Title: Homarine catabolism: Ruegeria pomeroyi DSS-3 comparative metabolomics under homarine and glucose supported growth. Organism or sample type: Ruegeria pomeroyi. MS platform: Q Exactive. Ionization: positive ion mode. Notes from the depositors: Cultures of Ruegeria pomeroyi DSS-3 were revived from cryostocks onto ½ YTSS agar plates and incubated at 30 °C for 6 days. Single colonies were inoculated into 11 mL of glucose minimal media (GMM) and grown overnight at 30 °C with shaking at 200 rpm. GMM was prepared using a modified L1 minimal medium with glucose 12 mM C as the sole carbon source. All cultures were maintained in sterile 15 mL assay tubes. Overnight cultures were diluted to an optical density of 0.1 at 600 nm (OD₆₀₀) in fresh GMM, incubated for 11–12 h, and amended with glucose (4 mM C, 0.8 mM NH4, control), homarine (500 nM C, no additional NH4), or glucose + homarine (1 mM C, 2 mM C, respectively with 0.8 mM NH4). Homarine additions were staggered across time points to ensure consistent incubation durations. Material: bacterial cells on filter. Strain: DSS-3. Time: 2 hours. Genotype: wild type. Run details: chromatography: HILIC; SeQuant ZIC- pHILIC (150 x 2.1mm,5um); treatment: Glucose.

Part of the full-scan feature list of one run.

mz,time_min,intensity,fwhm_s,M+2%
304.015,11.49,2.2e5,13,-
359.148,11.49,2.2e5,14,-
85.042,11.49,1.9e5,14,-
149.058,11.50,1.1e6,15,-
148.094,11.50,2.9e5,17,-
130.050,11.52,6.0e7,18,1
84.045,11.52,3.6e7,17,-
102.055,11.52,1.2e7,17,-
171.076,11.52,6.1e6,17,-
464.136,11.52,3.1e5,22,-
172.060,11.52,2.5e5,17,-
333.061,11.52,2.4e5,14,-
318.085,11.52,2.3e5,17,-
148.060,11.54,2.9e8,17,1
226.038,11.54,9.3e5,26,-
85.029,11.54,5.8e5,17,-
189.087,11.54,5.2e5,17,-
211.056,11.54,3.2e5,21,-
131.047,11.54,2.9e5,13,-
82.066,11.54,2.1e5,12,-
80.050,11.55,5.2e5,18,-
125.071,11.55,4.3e5,17,-
317.083,11.57,1.2e6,19,-
194.085,11.57,3.5e5,21,-
148.528,11.57,2.9e5,16,-
147.595,11.57,2.8e5,18,-
295.114,11.58,6.8e5,22,-
60.058,11.58,2.9e5,30,-
252.083,11.60,5.6e5,24,-
339.065,11.60,2.6e5,27,-
219.098,11.65,2.2e6,10,-
170.042,11.65,4.2e5,26,-
192.024,11.68,3.3e5,32,-
90.056,11.79,3.1e6,12,-
162.076,11.80,3.7e5,11,-
346.010,11.82,4.3e5,12,-
393.120,11.85,4.0e5,17,-
76.040,11.85,3.1e5,12,-
377.146,11.87,5.5e6,14,3
372.191,11.87,1.6e6,13,-
376.143,11.87,7.3e5,15,-
371.187,11.87,2.1e5,13,-
86.061,11.89,3.4e5,19,-
87.045,11.90,1.8e5,11,-
118.065,11.95,2.7e5,5,-
134.045,11.97,1.1e6,15,-
276.119,12.12,1.3e6,12,2
205.082,12.12,3.5e5,10,-
159.077,12.12,2.3e5,12,-
176.103,12.13,3.5e5,12,-
64.017,12.18,3.9e5,34,-
148.060,12.25,2.5e7,4,1
130.050,12.25,5.9e6,4,-
87.092,12.25,3.7e6,8,-
84.045,12.25,3.5e6,4,-
73.077,12.25,3.3e6,4,-
101.071,12.25,2.6e6,4,-
97.077,12.25,1.2e6,4,-
147.077,12.25,1.2e6,4,-
102.055,12.25,1.1e6,4,-
98.072,12.25,1.1e6,4,-
85.077,12.25,7.0e5,4,-
111.092,12.25,5.7e5,6,-
103.087,12.25,5.6e5,4,-
89.072,12.25,4.7e5,4,-
112.087,12.25,4.5e5,4,-
75.056,12.25,4.5e5,4,-
156.991,12.25,4.2e5,4,-
117.066,12.25,3.7e5,4,-
69.045,12.25,3.5e5,4,-
126.103,12.25,3.5e5,5,-
141.114,12.25,3.5e5,4,-
102.067,12.25,3.4e5,4,-
90.056,12.25,3.1e5,4,-
115.087,12.25,2.8e5,4,-
140.082,12.25,2.6e5,4,-
377.146,12.25,2.6e5,4,-
124.087,12.25,2.5e5,4,-
113.071,12.25,2.4e5,4,-
99.056,12.25,2.4e5,4,-
99.092,12.25,2.4e5,7,-
127.087,12.25,2.2e5,4,-
95.061,12.25,2.1e5,4,-
100.087,12.25,2.1e5,4,-
76.076,12.25,2.1e5,4,-
110.072,12.25,2.0e5,4,-
141.074,12.25,2.0e5,4,-
126.066,12.25,1.9e5,4,-
129.102,12.25,1.8e5,6,-
114.067,12.25,1.7e5,4,-
122.072,12.25,1.7e5,4,-
100.051,12.25,1.7e5,4,-
131.082,12.25,1.7e5,6,-
134.081,12.28,6.6e5,12,-
173.031,12.28,2.8e5,11,-
190.993,12.35,2.0e5,11,-
251.051,12.37,1.7e5,10,14
277.140,12.47,1.1e6,12,1
377.146,12.72,1.1e6,13,3
399.145,12.72,7.3e5,19,4
372.190,12.74,4.4e5,13,-
118.065,12.92,2.6e5,32,-
484.117,12.93,2.4e5,15,-
118.065,13.21,2.9e5,14,-
118.065,13.42,2.9e5,10,-
369.051,13.50,3.4e5,16,3
277.103,13.59,2.3e5,11,-
118.065,13.87,3.1e5,26,-
277.103,13.98,2.8e5,11,-
118.065,14.00,3.0e5,6,-
669.080,14.00,2.1e5,11,48
613.160,14.01,4.9e5,13,10
244.024,14.09,1.0e6,18,2
317.991,14.11,2.8e5,13,-
260.001,14.11,2.6e5,18,5
133.028,14.12,8.7e6,10,5
248.022,14.12,4.3e6,10,9
363.016,14.12,1.5e6,9,-
478.010,14.12,1.3e6,8,16
593.004,14.12,1.1e6,9,23
707.998,14.12,6.6e5,8,28
276.965,14.12,3.3e5,14,21
118.065,14.12,3.2e5,9,-
137.983,14.12,2.7e5,14,-
230.995,14.14,1.2e6,10,-
465.926,14.14,4.2e5,10,30
391.958,14.14,4.0e5,11,27
822.992,14.14,2.8e5,8,30
252.977,14.14,2.0e5,12,-
365.011,14.14,2.0e5,9,-
575.977,14.14,1.8e5,7,-
246.021,14.14,1.7e5,18,-
60.058,14.17,1.8e5,56,-
202.997,14.19,4.6e5,18,-
118.065,14.25,3.0e5,5,-
118.065,14.32,3.1e5,4,-
148.060,14.40,2.7e5,14,-
118.065,14.45,3.3e5,14,-
101.071,14.45,2.9e5,4,-
73.077,14.45,1.9e5,4,-
104.071,14.50,8.3e5,182,-
64.017,14.81,1.7e5,73,-
118.065,14.94,3.3e5,33,-
118.065,15.39,3.5e5,17,-
62.061,15.42,6.5e5,240,-
118.065,15.47,3.5e5,19,-
147.100,15.72,3.1e5,97,-
114.092,15.74,2.5e5,48,-
148.106,15.96,3.4e6,111,-
149.109,15.98,3.6e5,111,-
74.097,16.02,1.7e6,83,-
165.133,16.02,9.3e5,105,-
118.065,16.02,4.2e5,21,-
118.065,16.10,3.4e5,6,-
118.065,16.53,3.7e5,27,-
118.065,16.72,3.5e5,11,-
114.092,17.09,2.6e5,83,-
104.107,17.41,4.8e5,59,-
157.074,17.52,2.4e5,232,-
118.065,17.63,3.7e5,100,-
104.107,18.29,2.4e5,12,-
60.058,18.40,2.1e5,174,-
118.065,18.57,3.7e5,9,-
60.058,18.67,2.1e5,43,-
118.065,19.26,3.9e5,46,-
60.058,19.31,2.1e5,24,-
147.113,19.53,2.0e5,26,-
118.065,19.61,4.0e5,20,-
82.014,19.79,1.7e5,289,-
92.037,19.90,2.2e5,19,-
62.061,19.92,2.4e5,27,-
60.058,20.01,2.1e5,26,-
114.092,20.09,2.8e5,240,-
60.058,20.14,2.1e5,7,-
92.037,20.22,1.9e5,27,-
60.058,20.25,2.2e5,11,-
118.065,20.31,4.1e5,38,-
60.058,20.41,2.2e5,9,-
62.061,20.42,2.4e5,34,-
149.023,20.46,3.6e5,810,-
175.119,20.49,1.6e6,29,-
185.127,20.60,2.8e6,28,-
60.058,20.63,2.3e5,21,-
92.037,20.73,1.8e5,22,-
118.065,20.74,4.0e5,36,-
60.058,20.84,1.8e5,6,-
60.058,20.95,2.1e5,8,-
60.058,21.06,2.1e5,7,-
62.061,21.07,2.2e5,37,-
60.058,21.27,2.1e5,23,-
118.065,21.57,4.5e5,54,-
60.058,21.60,2.3e5,9,-
82.014,21.80,1.8e5,133,-
60.058,21.90,2.0e5,10,-
100.025,22.10,1.8e5,38,-
118.065,22.14,4.4e5,38,-
60.058,22.20,2.0e5,23,-
123.055,22.25,5.8e5,41,-
62.061,22.26,2.0e5,205,-
255.098,22.28,7.4e5,39,1
60.058,22.39,2.0e5,8,-
60.058,22.50,2.2e5,7,-
60.058,22.88,2.1e5,112,-
124.041,23.15,7.0e5,535,7
164.067,23.16,5.9e6,632,15
123.041,23.16,5.7e6,564,1
139.018,23.16,1.6e6,514,-
165.067,23.16,6.7e5,496,8
181.031,23.16,3.8e5,242,-
197.009,23.16,3.2e5,133,-
122.007,23.16,2.3e5,620,-
199.042,23.16,1.8e5,134,-
125.038,23.29,8.3e5,523,-
166.046,23.33,4.1e5,141,-
95.050,23.41,1.8e5,5,-
74.061,23.45,4.5e5,19,-
143.040,23.46,3.2e5,144,-
95.050,23.49,1.9e5,5,-
95.050,23.60,2.1e5,8,-
95.050,23.70,2.2e5,4,-
180.045,23.79,7.3e5,311,-
95.050,23.79,2.3e5,7,-
122.097,23.82,2.5e5,79,-
73.040,23.85,3.9e5,29,-
140.082,23.85,2.4e5,19,-
95.050,23.89,2.9e5,6,-
161.050,24.00,1.8e5,127,-
97.992,24.06,1.0e6,224,-
118.065,24.06,6.6e5,118,-
82.014,24.06,4.2e5,125,-
95.050,24.15,4.1e5,18,-
95.050,24.25,4.6e5,7,-
151.035,24.25,2.6e5,138,-
155.982,24.26,1.8e5,136,18
94.046,24.28,4.6e5,755,-
76.040,24.45,4.0e5,26,-
118.035,24.48,3.7e5,79,-
141.051,24.51,2.4e6,125,-
142.052,24.51,3.0e5,123,-
184.075,24.51,2.0e5,112,-
95.050,24.53,4.8e5,14,-
93.022,24.59,2.7e5,57,-
104.071,24.60,4.2e5,94,-
143.049,24.60,3.8e5,125,-
87.056,24.62,6.6e5,35,-
95.050,24.64,4.9e5,6,-
86.061,24.64,2.7e5,53,-
95.050,24.74,4.7e5,9,-
88.076,24.74,3.3e5,52,-
116.002,24.78,3.3e5,86,-
100.025,24.82,9.9e5,95,-
95.050,24.85,4.9e5,6,-
182.078,24.87,1.3e6,117,-
157.029,24.87,3.7e5,93,-
74.097,24.94,5.5e5,7,-
159.062,24.94,4.5e5,74,-
